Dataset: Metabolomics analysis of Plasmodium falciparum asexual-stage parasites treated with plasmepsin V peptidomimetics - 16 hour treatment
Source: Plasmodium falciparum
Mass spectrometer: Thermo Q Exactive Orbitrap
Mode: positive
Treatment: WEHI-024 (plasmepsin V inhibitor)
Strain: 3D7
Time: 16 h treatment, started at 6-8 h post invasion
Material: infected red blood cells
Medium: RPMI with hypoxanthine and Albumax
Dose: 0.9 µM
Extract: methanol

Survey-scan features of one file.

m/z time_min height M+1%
360.255 9.60 6.5e4 -
88.075 9.60 5.3e4 -
350.266 9.61 6.7e4 -
348.773 9.61 5.0e4 -
188.068 9.63 3.7e5 14
179.106 9.63 2.4e5 -
195.101 9.63 2.2e5 -
219.097 9.63 1.4e5 -
236.072 9.63 1.1e5 -
239.059 9.63 1.0e5 -
195.122 9.63 9.9e4 -
618.180 9.63 8.0e4 -
250.188 9.63 7.7e4 -
284.222 9.63 6.4e4 -
148.039 9.63 6.3e4 -
163.075 9.63 5.8e4 -
788.672 9.63 5.7e4 -
150.026 9.63 5.7e4 -
241.081 9.63 4.0e4 -
413.288 9.64 1.5e5 -
239.065 9.64 1.1e5 -
212.074 9.64 9.5e4 -
347.123 9.64 9.3e4 -
276.195 9.64 6.7e4 -
100.112 9.66 9.1e4 -
349.766 9.69 1.9e5 -
210.050 9.69 1.6e5 -
356.006 9.69 8.3e4 -
751.895 9.69 6.3e4 -
399.996 9.71 6.7e4 -
149.059 9.71 4.0e4 -
250.042 9.74 2.5e5 -
212.086 9.74 1.5e5 -
99.091 9.74 1.4e5 -
316.014 9.74 1.1e5 -
100.112 9.74 9.9e4 -
421.978 9.74 8.6e4 -
200.054 9.74 6.2e4 -
331.755 9.75 1.4e5 -
245.186 9.75 9.1e4 -
268.190 9.78 1.8e5 -
177.127 9.78 1.7e5 -
121.084 9.78 9.8e4 -
202.144 9.78 8.7e4 -
324.065 9.78 4.5e4 -
349.264 9.80 3.8e5 -
225.131 9.80 1.2e5 -
106.971 9.80 1.1e5 -
128.949 9.80 7.7e4 -
305.052 9.80 4.1e4 -
239.073 9.82 2.1e5 -
370.955 9.82 1.4e5 -
244.111 9.83 2.9e5 -
110.035 9.83 2.2e5 -
404.184 9.83 1.9e5 -
410.974 9.83 1.5e5 -
370.114 9.83 7.1e4 -
348.973 9.85 1.6e5 -
441.090 9.85 1.2e5 -
100.112 9.85 1.2e5 -
808.944 9.85 6.9e4 -
197.078 9.86 2.0e5 -
277.229 9.86 1.6e5 -
760.582 9.86 1.4e5 -
261.102 9.86 7.5e4 -
92.044 9.86 4.4e4 -
160.024 9.88 3.1e5 -
200.128 9.88 2.5e5 -
137.090 9.88 2.3e5 -
192.138 9.88 1.8e5 -
286.974 9.88 1.7e5 -
419.107 9.88 1.6e5 -
814.684 9.88 1.2e5 -
159.004 9.89 1.3e5 -
159.052 9.89 8.7e4 -
297.071 9.91 1.7e5 -
168.088 9.91 1.3e5 -
432.956 9.91 6.5e4 -
239.153 9.92 2.9e5 -
362.241 9.92 2.8e5 -
227.677 9.92 2.1e5 -
300.203 9.92 1.6e5 -
175.001 9.92 1.5e5 -
104.070 9.94 1.2e5 -
413.788 9.94 7.6e4 -
399.124 9.94 7.5e4 -
129.957 9.94 6.1e4 -
383.137 9.99 2.1e5 -
239.012 10.00 2.7e5 -
239.052 10.00 2.1e5 -
88.076 10.00 1.6e5 -
331.755 10.00 1.4e5 -
494.997 10.00 1.3e5 -
194.084 10.00 1.3e5 -
535.016 10.02 1.9e5 -
85.028 10.02 5.3e4 -
556.998 10.05 1.2e5 -
114.091 10.05 5.6e4 -
473.015 10.06 2.1e5 -
268.191 10.06 2.1e5 -
600.961 10.06 6.7e4 -
305.052 10.08 1.7e5 -
324.064 10.09 1.6e5 -
261.050 10.11 1.1e5 -
632.845 10.11 7.6e4 -
462.349 10.11 7.0e4 -
245.186 10.11 6.4e4 -
144.095 10.11 6.1e4 -
239.003 10.13 2.6e5 -
261.133 10.13 1.8e5 -
451.007 10.13 1.4e5 -
209.165 10.13 7.3e4 -
88.075 10.14 1.8e5 -
649.114 10.14 7.0e4 -
702.978 10.16 2.4e5 -
279.159 10.17 1.9e5 -
390.130 10.19 2.3e5 -
285.166 10.19 1.9e5 -
204.087 10.19 1.7e5 -
85.028 10.19 8.6e4 -
146.980 10.19 7.0e4 -
411.015 10.20 2.4e5 -
261.059 10.22 2.6e5 -
391.283 10.22 2.2e5 -
247.092 10.22 1.8e5 -
261.142 10.22 1.3e5 -
179.106 10.23 2.2e5 -
214.100 10.23 1.9e5 -
299.137 10.23 9.7e4 -
452.191 10.23 9.5e4 -
236.073 10.25 1.0e5 -
88.075 10.26 2.4e5 -
413.288 10.26 2.0e5 -
152.032 10.26 9.5e4 -
221.093 10.28 2.0e5 -
617.178 10.29 3.1e5 -
204.087 10.29 3.0e5 -
331.253 10.29 2.5e5 -
85.028 10.29 2.5e5 -
216.058 10.31 3.5e5 -
276.101 10.33 1.1e5 -
234.133 10.34 2.6e5 -
239.051 10.36 3.6e5 -
451.034 10.37 3.0e5 -
212.084 10.37 1.5e5 -
380.136 10.40 3.2e5 -
673.189 10.46 1.8e5 -
131.118 10.46 1.4e5 -
113.107 10.48 2.5e5 -
641.217 10.48 2.5e5 -
726.292 10.49 1.9e5 -
760.762 10.51 2.1e5 -
108.376 10.52 2.1e5 -
465.274 10.52 2.0e5 -
285.065 10.54 2.7e5 -
279.098 10.57 1.9e5 -
342.168 10.60 3.8e5 -
356.185 10.60 3.6e5 -
261.059 10.62 4.0e5 -
455.100 10.62 3.7e5 -
622.255 10.63 3.3e5 -
285.065 10.63 3.0e5 -
372.196 10.65 3.2e5 -
710.271 10.65 2.6e5 -
261.042 10.66 1.3e5 -
473.016 10.68 2.0e5 -
118.103 10.69 2.7e5 -
451.034 10.69 1.8e5 -
349.264 10.71 3.5e5 -
140.068 10.71 2.7e5 -
148.060 10.71 2.5e5 -
137.046 10.71 2.3e5 -
352.252 10.71 1.8e5 -
119.083 10.72 3.2e5 -
120.090 10.72 3.1e5 -
684.479 10.72 2.0e5 -
413.288 10.72 1.5e5 -
277.229 10.72 1.3e5 -
138.055 10.72 1.2e5 -
696.536 10.74 3.1e5 -
235.165 10.74 2.5e5 -
130.159 10.74 1.1e5 -
159.027 10.74 4.8e4 -
118.072 10.75 3.6e5 -
216.058 10.75 2.8e5 -
118.119 10.75 2.1e5 -
222.112 10.75 8.2e4 -
815.697 10.77 1.5e5 -
362.241 10.77 8.6e4 -
470.401 10.77 5.8e4 -
118.097 10.79 3.4e5 -
684.579 10.79 1.9e5 -
132.111 10.79 1.2e5 -
684.681 10.79 1.1e5 -
251.164 10.79 1.1e5 -
155.087 10.79 9.8e4 -
813.681 10.79 9.7e4 -
785.920 10.79 9.6e4 -
180.061 10.79 4.0e4 -
226.180 10.79 3.6e4 -
